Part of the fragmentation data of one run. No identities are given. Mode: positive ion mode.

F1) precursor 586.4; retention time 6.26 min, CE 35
235.0 (11)
351.5 (34)
352.2 (28)
468.8 (100)

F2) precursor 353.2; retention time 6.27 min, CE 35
118.2 (4)
235.1 (60)
236.1 (100)

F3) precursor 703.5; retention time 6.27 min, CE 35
273.1 (29)
468.3 (100)
585.9 (15)
686.7 (18)

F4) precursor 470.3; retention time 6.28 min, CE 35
235.3 (13)
236.1 (20)
351.2 (13)
352.0 (33)
352.9 (100)

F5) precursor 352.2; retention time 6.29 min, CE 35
118.3 (3)
235.2 (100)

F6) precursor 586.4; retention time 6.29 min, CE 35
235.2 (12)
351.9 (45)
468.2 (6)
468.9 (100)

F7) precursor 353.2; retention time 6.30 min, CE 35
235.2 (65)
236.2 (100)
307.2 (3)

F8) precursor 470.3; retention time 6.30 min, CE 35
191.5 (5)
235.4 (29)
236.3 (23)
252.9 (3)
323.2 (7)
351.3 (11)
351.9 (52)
352.7 (100)
353.3 (30)
426.2 (4)
452.1 (6)

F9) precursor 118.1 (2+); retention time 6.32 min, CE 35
58.4 (53)
59.4 (100)
100.3 (4)
118.3 (16)

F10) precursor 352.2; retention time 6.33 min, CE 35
235.2 (100)

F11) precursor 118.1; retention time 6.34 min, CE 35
58.4 (58)
59.4 (100)
118.1 (4)

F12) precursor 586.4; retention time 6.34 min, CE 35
242.5 (12)
244.1 (50)
301.8 (34)
352.3 (48)
368.2 (49)
386.7 (19)
388.3 (98)
403.2 (18)
404.3 (18)
422.9 (76)
424.2 (27)
444.6 (37)
469.4 (22)
494.7 (16)
568.6 (100)

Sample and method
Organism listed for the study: Spinacia oleracea
Acquired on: LTQ-FT (Thermo Fisher Scientific)
This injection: organism: Spinacia oleracea; cultivar: Kurohaminstarland; tissue: leaf
Data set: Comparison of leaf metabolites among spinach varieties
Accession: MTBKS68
